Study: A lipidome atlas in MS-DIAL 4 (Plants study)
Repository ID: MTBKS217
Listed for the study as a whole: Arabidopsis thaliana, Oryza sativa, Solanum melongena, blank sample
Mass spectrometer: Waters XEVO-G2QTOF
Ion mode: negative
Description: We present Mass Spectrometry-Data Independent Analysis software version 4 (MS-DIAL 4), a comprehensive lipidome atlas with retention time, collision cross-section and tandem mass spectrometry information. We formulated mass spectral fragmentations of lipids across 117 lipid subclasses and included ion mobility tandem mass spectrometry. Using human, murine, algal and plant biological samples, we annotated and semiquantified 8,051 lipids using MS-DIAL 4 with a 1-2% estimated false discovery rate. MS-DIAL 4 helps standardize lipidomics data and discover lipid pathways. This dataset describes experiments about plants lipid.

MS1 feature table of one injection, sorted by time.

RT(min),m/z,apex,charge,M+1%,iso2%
13.94,318.717,3.0e2,-,-,-
13.94,144.878,2.5e2,-,-,-
13.94,322.720,2.9e2,-,-,-
13.95,187.861,5.3e2,-,-,-
13.95,189.868,6.3e2,-,-,-
13.96,215.869,3.2e2,-,-,-
13.97,257.820,4.5e2,-,-,-
13.97,127.869,4.1e2,-,-,-
13.97,144.882,2.9e2,-,-,-
13.99,221.845,5.9e2,-,-,-
13.99,215.869,3.5e2,-,-,-
13.99,134.039,3.1e2,-,-,-
13.99,106.042,3.1e2,-,-,-
13.99,141.870,2.7e2,-,-,-
14.00,322.714,4.9e2,-,-,-
14.00,178.978,6.4e2,-,-,-
14.00,205.842,3.4e2,-,-,-
14.00,261.893,2.5e2,-,-,-
14.01,256.955,4.4e2,-,-,-
14.01,189.861,3.2e2,-,-,-
14.01,136.051,2.7e2,-,-,-
14.01,123.058,2.6e2,-,-,-
14.02,322.721,4.6e2,-,-,-
14.02,263.891,2.7e2,-,-,-
14.02,299.001,2.7e2,-,-,-
14.03,144.877,2.7e2,-,-,-
14.04,158.977,5.0e2,-,-,-
14.04,137.010,2.9e2,-,-,-
14.04,106.041,3.5e2,-,-,-
14.04,189.864,2.9e2,-,-,-
14.04,146.937,2.8e2,-,-,-
14.05,123.053,3.6e2,-,-,-
14.06,125.874,3.9e2,-,-,-
14.06,127.873,3.1e2,-,-,-
14.06,313.972,2.6e2,-,-,-
14.06,120.054,2.5e2,-,-,-
14.07,174.956,3.8e2,-,-,-
14.07,144.882,2.7e2,-,-,-
14.07,299.005,2.6e2,-,-,-
14.07,225.899,2.4e2,-,-,-
14.07,207.837,3.2e2,-,-,-
14.08,256.950,4.2e2,-,-,-
14.08,256.957,6.5e2,-,-,-
14.08,124.051,4.2e2,-,-,-
14.09,341.047,5.1e2,-,-,-
14.10,187.861,4.9e2,-,-,-
14.10,215.873,3.5e2,-,-,-
14.10,146.936,3.5e2,-,-,-
14.11,299.003,4.0e2,-,-,-
14.11,229.875,2.6e2,-,-,-
14.12,221.845,5.8e2,-,-,-
14.13,189.857,2.5e2,-,-,-
14.13,110.045,4.2e2,-,-,-
14.13,124.052,4.0e2,-,-,-
14.13,221.842,6.4e2,-,-,-
14.13,257.821,5.5e2,-,-,-
14.13,320.716,5.0e2,-,-,-
14.13,306.937,2.4e2,-,-,-
14.14,160.841,4.7e2,-,-,-
14.15,148.052,3.7e2,-,-,-
14.15,207.838,3.2e2,-,-,-
14.16,322.717,3.6e2,-,-,-
14.17,144.884,3.8e2,-,-,-
14.18,144.922,4.8e2,-,-,-
14.18,187.861,4.2e2,-,-,-
14.18,129.936,2.4e2,-,-,-
14.18,320.713,5.0e2,-,-,-
14.18,142.884,3.3e2,-,-,-
14.19,136.049,3.2e2,-,-,-
14.19,249.979,3.1e2,-,-,-
14.20,174.957,4.6e2,-,-,-
14.20,255.823,4.1e2,-,-,-
14.20,178.979,7.0e2,-,-,-
14.20,205.845,3.0e2,-,-,-
14.20,190.927,2.9e2,-,-,-
14.21,324.716,3.7e2,-,-,-
14.21,124.049,3.1e2,-,-,-
14.21,160.844,3.4e2,-,-,-
14.21,125.039,2.7e2,-,-,-
14.21,127.870,2.6e2,-,-,-
14.21,189.858,4.5e2,-,-,-
14.22,125.874,4.3e2,-,-,-
14.22,112.982,3.1e2,-,-,-
14.23,341.052,6.4e2,-,-,-
14.23,215.872,3.0e2,-,-,-
14.23,148.050,2.4e2,-,-,-
14.23,261.895,5.6e2,-,-,-
14.23,205.841,3.4e2,-,-,-
14.23,123.055,3.0e2,-,-,-
14.24,146.965,2.9e2,-,-,-
14.24,217.867,2.8e2,-,-,-
14.24,158.978,5.0e2,1,16,-
14.24,146.936,4.7e2,-,-,-
14.24,299.005,3.5e2,-,-,-
14.26,144.926,4.1e2,-,-,-
14.26,256.956,5.9e2,-,-,-
14.26,160.841,4.9e2,-,-,-
14.26,125.872,4.0e2,-,-,-
14.27,187.863,4.1e2,-,-,-
14.28,124.052,3.4e2,-,-,-
